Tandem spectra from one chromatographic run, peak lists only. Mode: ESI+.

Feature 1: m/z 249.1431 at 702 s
mz = [81.068, 85.064, 91.057, 93.069, 95.013, 96.015, 121.063, 123.048, 147.083, 165.086]
intensity = [4, 27, 6, 4, 100, 7, 11, 6, 5, 8]

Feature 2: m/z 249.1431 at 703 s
mz = [57.068, 81.068, 83.049, 85.064, 93.071, 95.013, 96.016, 119.087, 121.065, 147.078]
intensity = [5, 5, 5, 31, 6, 100, 5, 7, 10, 8]

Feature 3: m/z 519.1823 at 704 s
mz = [99.074, 177.048, 181.081, 189.087, 191.070, 209.080, 210.080, 251.086, 252.095, 267.076]
intensity = [7, 11, 12, 8, 18, 100, 12, 34, 8, 10]

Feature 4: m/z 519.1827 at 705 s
mz = [149.056, 177.061, 181.088, 191.070, 197.086, 207.075, 209.081, 210.089, 251.095, 459.159]
intensity = [10, 10, 19, 31, 17, 12, 100, 15, 44, 10]

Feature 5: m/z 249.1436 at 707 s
mz = [57.073, 67.054, 85.065, 91.056, 93.072, 95.013, 96.016, 121.062, 123.047, 147.078]
intensity = [3, 3, 25, 4, 7, 100, 5, 11, 3, 6]

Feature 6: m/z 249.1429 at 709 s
mz = [81.032, 81.069, 85.065, 93.069, 95.013, 96.018, 119.085, 121.064, 129.068, 147.080]
intensity = [3, 5, 26, 5, 100, 5, 5, 10, 4, 7]

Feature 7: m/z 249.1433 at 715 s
mz = [81.033, 85.065, 93.070, 95.013, 96.018, 121.065, 123.043, 127.111, 147.080, 165.095]
intensity = [4, 36, 6, 100, 4, 10, 4, 3, 3, 3]

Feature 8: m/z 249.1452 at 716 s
mz = [81.032, 85.064, 93.073, 95.013, 96.016, 119.085, 121.066, 123.042, 129.070, 147.081]
intensity = [4, 28, 4, 100, 3, 3, 15, 5, 3, 5]

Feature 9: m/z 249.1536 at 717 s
mz = [57.070, 85.065, 91.056, 95.013, 96.014, 109.104, 119.085, 121.066, 147.081, 165.098]
intensity = [4, 32, 4, 100, 7, 3, 5, 13, 8, 3]

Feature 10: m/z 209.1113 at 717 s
mz = [93.034, 103.052, 119.049, 125.063, 147.046, 153.055, 154.063, 168.080, 179.070, 194.095]
intensity = [18, 13, 16, 20, 21, 100, 15, 42, 18, 12]

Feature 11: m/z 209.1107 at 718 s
mz = [93.033, 110.037, 119.049, 125.060, 131.049, 147.043, 151.075, 153.055, 168.079, 179.071]
intensity = [24, 14, 20, 31, 13, 14, 21, 100, 41, 14]

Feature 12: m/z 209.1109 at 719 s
mz = [93.033, 110.037, 119.050, 125.060, 131.048, 151.076, 153.054, 154.059, 168.079, 179.071]
intensity = [24, 12, 19, 24, 12, 16, 100, 11, 39, 14]

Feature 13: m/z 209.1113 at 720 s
mz = [93.034, 110.037, 119.049, 125.060, 131.049, 133.064, 151.076, 153.055, 168.077, 179.071]
intensity = [20, 12, 21, 27, 12, 10, 14, 100, 42, 15]

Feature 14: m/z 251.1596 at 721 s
mz = [67.051, 85.063, 93.071, 95.013, 105.066, 111.045, 121.066, 179.070, 194.095, 195.096]
intensity = [10, 41, 17, 100, 9, 8, 21, 12, 59, 11]

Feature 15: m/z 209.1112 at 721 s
mz = [93.034, 110.036, 119.049, 125.060, 131.050, 147.044, 151.075, 153.055, 168.078, 179.071]
intensity = [22, 10, 18, 26, 13, 11, 13, 100, 39, 15]

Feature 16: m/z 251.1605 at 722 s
mz = [85.064, 93.067, 95.012, 107.081, 111.045, 119.083, 121.099, 149.101, 179.071, 194.096]
intensity = [34, 10, 100, 8, 15, 11, 12, 9, 14, 45]

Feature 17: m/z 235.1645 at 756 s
mz = [79.054, 81.033, 85.063, 91.054, 93.069, 97.029, 105.071, 107.084, 117.070, 135.079]
intensity = [63, 39, 43, 58, 26, 27, 35, 69, 60, 100]

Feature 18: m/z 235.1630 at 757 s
mz = [79.055, 81.033, 85.065, 91.053, 93.070, 97.029, 107.086, 115.056, 117.069, 135.080]
intensity = [55, 49, 54, 56, 31, 23, 67, 22, 68, 100]

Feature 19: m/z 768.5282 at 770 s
mz = [376.259, 377.263, 393.286, 393.398, 394.290, 395.273]
intensity = [100, 32, 77, 4, 24, 4]

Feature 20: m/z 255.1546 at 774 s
mz = [71.013, 81.071, 93.069, 95.086, 99.009, 121.104, 131.086, 137.059, 137.133, 155.069]
intensity = [16, 64, 13, 58, 100, 15, 12, 12, 27, 13]

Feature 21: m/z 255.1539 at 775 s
mz = [69.070, 81.070, 85.064, 91.056, 93.070, 95.087, 99.007, 109.064, 131.087, 137.132]
intensity = [16, 69, 15, 16, 19, 26, 100, 14, 20, 41]

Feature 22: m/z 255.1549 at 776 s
mz = [79.056, 81.070, 85.063, 93.069, 95.086, 99.007, 107.082, 109.064, 135.079, 137.131]
intensity = [15, 77, 22, 13, 44, 100, 17, 17, 14, 42]

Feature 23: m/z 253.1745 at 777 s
mz = [81.070, 85.063, 91.053, 95.012, 95.086, 99.006, 107.087, 131.086, 135.080, 137.131]
intensity = [100, 22, 25, 23, 40, 76, 32, 27, 18, 28]

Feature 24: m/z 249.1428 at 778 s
mz = [83.048, 85.064, 91.053, 93.067, 95.014, 96.014, 105.069, 121.102, 129.070, 147.080]
intensity = [23, 7, 6, 9, 100, 7, 8, 12, 6, 37]

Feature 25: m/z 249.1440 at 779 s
mz = [81.071, 83.047, 93.069, 95.013, 96.017, 119.084, 121.102, 129.071, 147.081, 149.063]
intensity = [4, 29, 5, 100, 5, 5, 10, 5, 23, 4]

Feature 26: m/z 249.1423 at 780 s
mz = [79.053, 83.048, 84.049, 95.013, 119.084, 121.100, 129.067, 147.081, 148.080, 151.074]
intensity = [9, 36, 4, 100, 13, 6, 5, 32, 5, 6]

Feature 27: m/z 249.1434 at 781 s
mz = [79.052, 81.071, 83.048, 91.056, 95.013, 96.017, 97.064, 119.087, 121.101, 147.080]
intensity = [10, 6, 47, 8, 100, 8, 6, 10, 16, 24]

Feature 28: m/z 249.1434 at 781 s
mz = [79.053, 83.049, 91.053, 93.070, 95.013, 107.049, 119.087, 121.101, 147.081, 148.082]
intensity = [7, 27, 8, 5, 100, 5, 8, 8, 23, 6]

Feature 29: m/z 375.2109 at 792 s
mz = [83.050, 95.011, 95.049, 191.137, 201.123, 209.127, 265.146, 292.203, 293.199, 302.193]
intensity = [32, 21, 100, 23, 45, 24, 25, 66, 62, 47]

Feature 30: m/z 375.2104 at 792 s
mz = [83.047, 95.050, 96.052, 191.138, 201.125, 209.127, 232.144, 293.188, 302.189, 315.192]
intensity = [100, 75, 40, 40, 53, 34, 31, 28, 65, 34]

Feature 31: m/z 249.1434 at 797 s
mz = [81.070, 85.064, 91.052, 95.013, 96.015, 105.072, 119.084, 121.063, 147.079, 165.090]
intensity = [6, 44, 3, 100, 11, 6, 4, 4, 10, 12]

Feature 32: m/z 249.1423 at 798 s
mz = [57.070, 81.034, 81.070, 83.049, 85.065, 86.068, 95.013, 96.019, 147.088, 165.092]
intensity = [4, 3, 5, 5, 59, 4, 100, 6, 6, 15]

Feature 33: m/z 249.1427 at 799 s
mz = [57.070, 81.069, 85.065, 86.066, 95.013, 96.015, 147.077, 165.089]
intensity = [5, 5, 55, 5, 100, 3, 5, 12]

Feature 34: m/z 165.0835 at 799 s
mz = [65.037, 67.016, 77.040, 83.051, 95.013, 95.048, 96.015, 121.027, 121.070]
intensity = [3, 4, 9, 3, 100, 16, 4, 17, 4]

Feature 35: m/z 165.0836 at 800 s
mz = [77.035, 79.052, 83.047, 93.034, 95.013, 95.051, 96.013, 97.018, 105.042, 121.032]
intensity = [11, 3, 6, 4, 100, 11, 4, 3, 3, 11]

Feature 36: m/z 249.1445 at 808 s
mz = [57.068, 81.069, 83.050, 85.065, 86.068, 95.013, 96.015, 111.080, 147.080, 165.091]
intensity = [9, 6, 4, 68, 4, 100, 8, 4, 6, 11]

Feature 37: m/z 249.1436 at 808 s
mz = [57.071, 81.068, 83.048, 85.064, 86.069, 95.012, 96.017, 109.028, 147.084, 165.092]
intensity = [11, 5, 3, 67, 3, 100, 9, 3, 6, 11]

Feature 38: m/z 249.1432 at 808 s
mz = [57.070, 81.077, 85.064, 86.066, 95.013, 96.017, 129.066, 147.079, 165.091, 166.093]
intensity = [13, 3, 86, 3, 100, 7, 3, 6, 15, 3]

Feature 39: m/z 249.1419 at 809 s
mz = [57.071, 85.064, 95.013, 95.053, 96.015, 119.087, 121.071, 147.076, 149.059, 165.090]
intensity = [6, 67, 100, 3, 4, 4, 3, 6, 6, 12]

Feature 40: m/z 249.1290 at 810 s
mz = [57.069, 85.064, 93.077, 95.013, 96.019, 121.059, 121.096, 147.083, 165.090, 185.088]
intensity = [8, 78, 3, 100, 7, 4, 4, 6, 17, 4]

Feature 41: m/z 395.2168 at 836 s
mz = [220.091, 249.118, 270.138, 271.184, 272.131, 278.123, 279.141, 376.262, 377.257]
intensity = [6, 5, 100, 5, 5, 5, 54, 20, 9]

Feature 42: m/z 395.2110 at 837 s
mz = [91.072, 209.072, 230.153, 234.095, 270.138, 271.139, 279.143, 280.150, 376.260, 377.257]
intensity = [3, 6, 4, 3, 100, 9, 30, 4, 9, 4]

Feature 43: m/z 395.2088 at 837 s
mz = [180.057, 249.119, 258.112, 270.137, 271.143, 279.143, 279.737, 376.259, 376.374, 377.266]
intensity = [4, 5, 4, 100, 14, 38, 4, 10, 4, 13]

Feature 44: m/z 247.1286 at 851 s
mz = [67.053, 83.052, 85.065, 95.013, 115.055, 117.069, 121.067, 145.062, 164.073, 165.090]
intensity = [6, 7, 48, 100, 11, 15, 7, 13, 6, 8]

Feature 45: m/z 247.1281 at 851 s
mz = [67.056, 85.064, 95.013, 95.047, 107.090, 115.055, 117.072, 145.063, 147.037, 173.063]
intensity = [8, 31, 100, 7, 7, 8, 12, 13, 7, 6]

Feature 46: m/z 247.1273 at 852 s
mz = [57.077, 81.034, 85.067, 91.055, 95.013, 95.046, 96.017, 117.066, 135.078, 165.088]
intensity = [6, 6, 27, 9, 100, 10, 7, 21, 5, 8]

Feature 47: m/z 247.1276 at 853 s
mz = [81.033, 85.065, 95.013, 95.047, 96.018, 117.072, 140.940, 145.065, 163.089, 165.089]
intensity = [7, 32, 100, 7, 7, 14, 5, 20, 12, 6]

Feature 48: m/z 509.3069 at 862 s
mz = [81.071, 85.063, 109.099, 137.133, 147.119, 165.125, 343.230, 427.285, 445.298, 446.296]
intensity = [27, 14, 15, 100, 16, 51, 15, 15, 80, 35]

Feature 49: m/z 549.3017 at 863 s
mz = [81.070, 95.083, 121.066, 121.096, 137.133, 147.113, 165.126, 183.135, 249.146, 313.134]
intensity = [29, 5, 5, 5, 100, 13, 34, 19, 9, 5]

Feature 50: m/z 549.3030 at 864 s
mz = [81.070, 85.067, 95.089, 107.083, 109.099, 137.133, 138.135, 147.116, 165.126, 183.137]
intensity = [21, 9, 8, 15, 9, 100, 16, 17, 49, 18]

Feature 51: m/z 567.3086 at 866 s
mz = [81.070, 137.132, 138.140, 147.116, 165.127, 166.128, 183.136, 285.145, 331.156, 367.159]
intensity = [20, 100, 11, 13, 49, 9, 20, 7, 7, 7]

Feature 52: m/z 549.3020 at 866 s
mz = [81.069, 95.086, 109.102, 123.116, 137.132, 138.136, 147.120, 165.127, 183.139, 331.151]
intensity = [18, 8, 9, 4, 100, 13, 9, 38, 17, 5]

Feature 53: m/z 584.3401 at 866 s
mz = [81.068, 137.133, 138.134, 147.115, 165.129, 166.132, 183.141, 184.141, 321.177, 367.175]
intensity = [21, 100, 15, 11, 46, 14, 57, 11, 9, 12]

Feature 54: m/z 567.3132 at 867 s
mz = [81.069, 109.101, 137.132, 138.134, 147.117, 165.127, 166.140, 183.139, 303.172, 367.167]
intensity = [18, 7, 100, 9, 16, 65, 11, 29, 8, 10]

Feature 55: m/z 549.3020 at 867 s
mz = [81.069, 85.064, 95.087, 109.100, 137.133, 138.134, 147.116, 165.127, 166.128, 183.137]
intensity = [18, 5, 9, 10, 100, 16, 15, 31, 7, 17]

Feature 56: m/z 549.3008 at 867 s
mz = [81.068, 95.085, 107.085, 109.102, 137.132, 138.136, 147.118, 165.128, 183.138, 331.155]
intensity = [19, 8, 5, 7, 100, 12, 7, 30, 14, 4]

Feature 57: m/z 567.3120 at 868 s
mz = [81.070, 107.082, 109.100, 137.132, 147.117, 165.127, 183.138, 313.140, 321.170, 367.172]
intensity = [15, 7, 10, 100, 19, 40, 28, 6, 6, 13]

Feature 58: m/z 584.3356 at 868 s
mz = [81.071, 109.099, 137.133, 138.138, 165.130, 183.140, 184.141, 321.179, 367.177, 549.301]
intensity = [14, 9, 100, 13, 66, 70, 14, 10, 29, 13]

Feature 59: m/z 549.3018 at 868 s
mz = [81.069, 95.086, 107.084, 109.102, 137.132, 138.135, 147.117, 165.128, 166.128, 183.138]
intensity = [21, 6, 5, 7, 100, 11, 12, 28, 5, 18]

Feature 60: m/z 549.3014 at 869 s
mz = [81.069, 85.064, 95.085, 107.086, 109.101, 137.132, 138.135, 147.115, 165.126, 183.139]
intensity = [20, 6, 6, 5, 7, 100, 11, 14, 37, 14]

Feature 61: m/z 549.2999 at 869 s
mz = [81.071, 85.064, 95.087, 107.086, 109.101, 137.133, 138.136, 147.117, 165.128, 183.137]
intensity = [18, 5, 6, 7, 6, 100, 14, 16, 36, 14]

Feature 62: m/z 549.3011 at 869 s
mz = [81.070, 95.085, 109.101, 137.133, 138.138, 147.118, 165.127, 166.128, 183.137, 367.175]
intensity = [21, 7, 5, 100, 9, 12, 42, 5, 15, 5]

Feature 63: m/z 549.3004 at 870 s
mz = [81.069, 85.063, 95.086, 107.085, 109.100, 137.132, 138.136, 147.118, 165.128, 183.139]
intensity = [23, 4, 7, 7, 9, 100, 11, 12, 35, 17]

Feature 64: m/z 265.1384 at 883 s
mz = [67.055, 69.033, 85.063, 95.013, 109.102, 127.108, 147.086, 165.054, 191.070, 205.081]
intensity = [11, 23, 20, 100, 13, 9, 9, 11, 9, 9]

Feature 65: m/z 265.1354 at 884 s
mz = [69.036, 71.050, 85.064, 95.013, 96.013, 127.110, 163.072, 165.055, 191.071, 205.094]
intensity = [16, 6, 6, 100, 6, 10, 6, 12, 10, 8]

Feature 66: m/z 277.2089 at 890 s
mz = [67.054, 77.039, 79.055, 81.071, 91.054, 93.069, 94.072, 107.086, 121.102, 135.117]
intensity = [18, 18, 94, 22, 26, 100, 15, 45, 34, 27]

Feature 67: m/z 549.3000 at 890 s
mz = [81.069, 85.064, 95.084, 109.100, 137.133, 138.133, 147.118, 165.127, 183.143, 249.143]
intensity = [35, 12, 13, 12, 100, 11, 11, 37, 13, 10]

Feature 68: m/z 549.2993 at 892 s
mz = [81.069, 85.063, 137.132, 138.136, 147.117, 165.126, 183.139, 183.182, 231.099, 247.139]
intensity = [23, 12, 100, 12, 11, 34, 16, 7, 10, 7]

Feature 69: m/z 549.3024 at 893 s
mz = [81.069, 85.064, 95.084, 109.101, 137.132, 138.135, 147.118, 165.128, 183.134, 303.153]
intensity = [21, 8, 7, 10, 100, 19, 20, 33, 23, 9]

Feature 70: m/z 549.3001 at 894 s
mz = [81.070, 85.065, 109.102, 137.133, 138.135, 147.119, 165.126, 183.139, 303.159, 321.164]
intensity = [31, 9, 10, 100, 12, 18, 48, 25, 8, 8]

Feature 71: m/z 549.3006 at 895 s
mz = [81.071, 85.064, 95.086, 137.133, 138.136, 147.120, 165.127, 166.125, 183.137, 331.156]
intensity = [17, 14, 10, 100, 14, 14, 54, 9, 17, 9]

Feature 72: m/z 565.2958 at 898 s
mz = [81.071, 95.081, 137.133, 138.136, 147.120, 165.127, 166.133, 183.138, 285.132, 497.308]
intensity = [12, 7, 100, 20, 13, 29, 8, 19, 7, 7]

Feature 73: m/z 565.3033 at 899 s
mz = [81.069, 85.067, 95.086, 109.099, 137.133, 138.137, 141.138, 147.117, 165.129, 183.142]
intensity = [22, 9, 9, 10, 100, 17, 9, 20, 57, 35]

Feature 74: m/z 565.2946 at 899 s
mz = [81.070, 109.102, 109.125, 137.133, 138.136, 147.113, 148.132, 165.126, 166.130, 183.138]
intensity = [27, 9, 8, 100, 17, 16, 10, 64, 8, 32]

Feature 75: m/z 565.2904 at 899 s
mz = [81.069, 85.066, 95.086, 107.091, 137.132, 145.093, 147.119, 165.128, 183.140, 372.269]
intensity = [21, 12, 7, 6, 100, 6, 13, 42, 31, 6]

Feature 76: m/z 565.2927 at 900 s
mz = [81.069, 95.087, 109.100, 137.132, 138.136, 147.120, 165.128, 165.176, 183.139, 413.247]
intensity = [31, 10, 15, 100, 9, 17, 51, 6, 39, 6]

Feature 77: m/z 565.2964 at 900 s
mz = [81.070, 85.064, 95.087, 137.132, 138.137, 147.118, 165.131, 166.131, 183.138, 409.148]
intensity = [21, 8, 12, 100, 11, 13, 56, 9, 35, 8]

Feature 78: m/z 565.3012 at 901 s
mz = [81.070, 85.063, 137.133, 138.136, 147.116, 165.130, 183.137, 184.146, 371.214, 511.251]
intensity = [15, 5, 100, 10, 8, 41, 24, 5, 7, 5]

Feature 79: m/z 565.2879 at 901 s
mz = [81.070, 85.064, 95.085, 109.100, 137.133, 138.136, 147.114, 165.128, 166.130, 183.139]
intensity = [23, 9, 13, 13, 100, 17, 12, 52, 12, 40]

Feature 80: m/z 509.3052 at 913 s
mz = [81.069, 85.063, 137.134, 138.134, 147.120, 165.128, 166.128, 183.138, 445.306, 455.298]
intensity = [22, 21, 100, 14, 13, 34, 9, 13, 19, 11]

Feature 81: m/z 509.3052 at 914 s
mz = [81.071, 85.064, 109.104, 137.132, 138.138, 165.127, 183.141, 233.155, 343.228, 455.277]
intensity = [12, 14, 11, 100, 9, 43, 18, 8, 12, 8]

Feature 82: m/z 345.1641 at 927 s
mz = [85.063, 95.013, 133.100, 147.040, 189.019, 190.018, 215.104, 225.093, 243.109, 327.099]
intensity = [7, 32, 8, 7, 100, 17, 8, 6, 8, 6]

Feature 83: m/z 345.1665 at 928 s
mz = [85.063, 91.050, 95.012, 161.022, 189.018, 190.023, 225.095, 243.100, 243.130, 253.081]
intensity = [8, 8, 42, 10, 100, 18, 9, 15, 12, 6]

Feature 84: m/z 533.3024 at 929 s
mz = [85.060, 109.102, 137.132, 138.131, 147.117, 165.125, 166.136, 183.136, 184.142, 231.102]
intensity = [15, 9, 100, 11, 13, 33, 8, 19, 8, 14]

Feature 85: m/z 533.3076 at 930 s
mz = [81.070, 85.067, 137.132, 138.131, 147.118, 165.127, 183.139, 231.105, 311.173, 377.162]
intensity = [21, 19, 100, 18, 14, 48, 21, 36, 11, 12]

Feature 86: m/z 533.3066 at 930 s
mz = [81.068, 85.065, 137.133, 165.127, 183.136, 231.103, 232.105, 311.160, 377.157, 395.222]
intensity = [29, 22, 100, 37, 16, 51, 12, 14, 18, 14]

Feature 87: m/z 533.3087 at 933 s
mz = [81.070, 85.065, 137.133, 147.117, 165.127, 183.137, 231.101, 311.163, 377.157, 395.217]
intensity = [23, 36, 100, 15, 35, 15, 71, 20, 27, 20]

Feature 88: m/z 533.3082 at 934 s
mz = [81.069, 85.065, 137.132, 165.127, 183.139, 231.104, 311.165, 315.158, 359.150, 377.160]
intensity = [28, 33, 100, 40, 16, 67, 17, 17, 20, 26]

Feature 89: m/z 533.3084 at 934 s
mz = [81.071, 85.064, 137.133, 165.126, 183.136, 229.084, 231.103, 359.151, 377.157, 395.220]
intensity = [15, 23, 100, 45, 16, 16, 57, 21, 23, 14]

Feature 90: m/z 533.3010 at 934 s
mz = [81.069, 85.063, 137.132, 165.125, 183.136, 231.102, 311.161, 315.158, 377.162, 395.221]
intensity = [37, 27, 100, 47, 20, 81, 28, 16, 24, 19]

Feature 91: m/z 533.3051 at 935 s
mz = [81.070, 85.065, 137.132, 165.126, 183.140, 231.101, 311.159, 359.149, 377.156, 395.214]
intensity = [26, 28, 100, 42, 18, 73, 22, 19, 19, 22]

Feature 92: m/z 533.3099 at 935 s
mz = [81.070, 85.065, 137.132, 165.127, 183.139, 231.101, 311.166, 315.165, 377.168, 395.208]
intensity = [22, 18, 100, 39, 16, 80, 18, 23, 20, 19]

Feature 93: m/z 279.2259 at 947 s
mz = [67.054, 79.054, 81.069, 82.069, 93.073, 95.086, 109.101, 121.097, 123.116, 135.112]
intensity = [52, 13, 100, 8, 6, 52, 24, 7, 17, 12]

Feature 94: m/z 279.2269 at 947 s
mz = [67.055, 79.054, 81.070, 93.070, 95.085, 105.068, 109.102, 123.116, 135.114, 137.136]
intensity = [95, 13, 100, 10, 78, 13, 33, 10, 20, 9]

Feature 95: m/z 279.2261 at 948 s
mz = [67.054, 68.056, 79.054, 81.068, 93.071, 95.086, 107.086, 109.101, 121.101, 147.114]
intensity = [76, 8, 15, 100, 19, 70, 11, 25, 12, 8]

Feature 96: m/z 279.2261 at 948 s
mz = [67.054, 69.070, 79.054, 81.069, 93.072, 95.086, 107.084, 109.102, 131.082, 137.137]
intensity = [76, 11, 16, 100, 12, 52, 11, 23, 9, 9]

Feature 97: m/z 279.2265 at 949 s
mz = [67.054, 69.067, 81.071, 93.068, 95.085, 96.087, 107.083, 109.100, 121.099, 135.118]
intensity = [91, 11, 100, 17, 99, 12, 14, 41, 11, 10]

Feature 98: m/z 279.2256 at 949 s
mz = [67.054, 79.056, 81.069, 93.071, 95.084, 96.088, 107.089, 109.102, 123.114, 173.136]
intensity = [86, 10, 100, 12, 80, 12, 7, 20, 9, 9]

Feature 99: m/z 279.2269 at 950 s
mz = [67.054, 79.056, 81.071, 93.071, 95.086, 107.085, 109.101, 121.100, 123.116, 135.118]
intensity = [99, 10, 100, 21, 72, 16, 24, 12, 11, 12]

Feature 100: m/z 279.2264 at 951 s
mz = [67.055, 69.070, 79.053, 81.070, 93.067, 95.086, 109.101, 121.100, 123.116, 135.117]
intensity = [66, 15, 10, 100, 19, 88, 24, 13, 15, 12]

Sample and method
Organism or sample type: Myoporum montanum
Acquired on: micrOTOF-Q II
Study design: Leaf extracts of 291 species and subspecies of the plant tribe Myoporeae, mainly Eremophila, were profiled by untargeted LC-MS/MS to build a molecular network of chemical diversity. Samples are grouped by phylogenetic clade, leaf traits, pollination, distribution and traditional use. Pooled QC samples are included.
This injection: material: leaf extract; phylogenetic clade: ag; setting: widespread
Study: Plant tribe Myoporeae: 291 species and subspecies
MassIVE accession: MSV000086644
